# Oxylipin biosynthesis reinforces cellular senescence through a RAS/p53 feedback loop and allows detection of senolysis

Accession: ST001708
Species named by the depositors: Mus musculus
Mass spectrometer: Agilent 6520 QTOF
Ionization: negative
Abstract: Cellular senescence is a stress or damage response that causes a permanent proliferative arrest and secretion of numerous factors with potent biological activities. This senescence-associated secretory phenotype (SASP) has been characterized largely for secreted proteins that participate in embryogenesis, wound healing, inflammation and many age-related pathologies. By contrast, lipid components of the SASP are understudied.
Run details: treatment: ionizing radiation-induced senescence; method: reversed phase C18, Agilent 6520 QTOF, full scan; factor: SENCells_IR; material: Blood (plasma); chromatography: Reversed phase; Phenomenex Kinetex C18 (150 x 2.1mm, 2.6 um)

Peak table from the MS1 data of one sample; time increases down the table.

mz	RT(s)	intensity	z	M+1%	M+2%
127.070	1922	2.2e3	-	-	-
432.346	1922	7.8e2	-	-	-
768.549	1923	2.1e3	-	-	-
171.067	1923	1.6e3	-	-	-
167.104	1923	1.4e3	-	-	-
905.676	1923	1.2e3	-	-	-
1112.984	1923	1.2e3	-	-	-
623.488	1923	7.9e2	-	-	-
748.620	1924	1.7e3	-	-	-
905.642	1924	1.3e3	-	-	-
813.539	1924	1.2e3	-	-	-
357.202	1924	1.1e3	-	-	-
836.536	1924	1.1e3	-	-	-
854.562	1924	1.1e3	-	-	-
752.345	1924	1.0e3	-	-	-
646.320	1924	9.5e2	-	-	-
404.288	1924	8.9e2	-	-	-
1055.937	1925	1.4e3	-	-	-
713.602	1925	1.4e3	-	-	-
181.156	1925	1.1e3	-	-	-
150.008	1925	1.0e3	-	-	-
439.330	1925	8.8e2	-	-	-
877.143	1925	8.2e2	-	-	-
190.945	1926	1.3e3	-	-	-
779.592	1927	1.6e3	1	65	-
215.160	1927	1.2e3	-	-	-
770.550	1927	1.1e3	-	-	-
574.473	1927	1.1e3	-	-	-
382.366	1927	8.0e2	-	-	-
825.632	1928	1.7e3	-	-	-
738.522	1928	1.4e3	-	-	-
539.510	1928	1.3e3	-	-	-
749.529	1928	1.3e3	-	-	-
579.507	1928	1.2e3	-	-	-
875.754	1928	8.5e2	-	-	-
773.021	1929	1.3e3	-	-	-
795.574	1929	1.1e3	-	-	-
723.525	1930	2.2e3	-	-	-
710.317	1930	2.1e3	-	-	-
825.619	1930	2.0e3	-	-	-
908.540	1930	1.8e3	-	-	-
905.657	1930	1.7e3	-	-	-
815.551	1930	1.7e3	-	-	-
255.139	1930	1.3e3	-	-	-
749.639	1930	1.1e3	-	-	-
778.566	1931	2.2e3	-	-	-
549.516	1931	1.8e3	-	-	-
165.126	1931	1.3e3	-	-	-
321.180	1931	1.2e3	-	-	-
577.518	1931	9.8e2	-	-	-
707.584	1931	8.1e2	-	-	-
689.548	1932	1.7e3	-	-	-
165.091	1932	1.4e3	-	-	-
225.027	1932	1.4e3	-	-	-
282.251	1932	1.2e3	-	-	-
703.552	1932	1.1e3	-	-	-
775.022	1932	8.4e2	-	-	-
818.546	1933	2.1e3	-	-	-
786.529	1933	1.8e3	-	-	-
772.651	1933	1.7e3	-	-	-
695.419	1933	1.4e3	-	-	-
273.135	1933	1.4e3	-	-	-
827.606	1933	1.3e3	-	-	-
734.515	1933	1.3e3	-	-	-
637.454	1933	1.3e3	-	-	-
795.665	1933	1.1e3	-	-	-
725.525	1933	1.0e3	-	-	-
145.052	1934	2.1e3	-	-	-
793.561	1934	1.9e3	-	-	-
748.631	1934	1.3e3	-	-	-
432.340	1934	1.1e3	-	-	-
330.290	1935	1.8e3	-	-	-
325.237	1935	1.6e3	-	-	-
763.527	1935	1.4e3	-	-	-
409.335	1935	1.4e3	-	-	-
812.532	1935	1.3e3	-	-	-
715.549	1935	1.3e3	-	-	-
775.684	1935	8.5e2	-	-	-
131.035	1935	8.5e2	-	-	-
749.517	1936	1.5e3	-	-	-
819.551	1936	1.4e3	-	-	-
695.403	1936	1.2e3	-	-	-
849.640	1936	1.2e3	-	-	-
194.988	1936	8.4e2	-	-	-
321.173	1937	1.7e3	-	-	-
514.893	1937	1.2e3	-	-	-
705.572	1937	9.8e2	-	-	-
757.566	1938	2.2e3	-	-	-
765.543	1938	2.2e3	-	-	-
677.593	1938	1.2e3	-	-	-
633.600	1938	1.1e3	-	-	-
185.080	1938	1.1e3	-	-	-
179.140	1938	1.0e3	-	-	-
836.543	1938	1.0e3	-	-	-
737.538	1939	1.8e3	-	-	-
777.439	1939	1.7e3	-	-	-
825.445	1939	1.6e3	-	-	-
357.206	1939	1.4e3	-	-	-
891.706	1939	1.3e3	-	-	-
187.105	1939	1.2e3	-	-	-
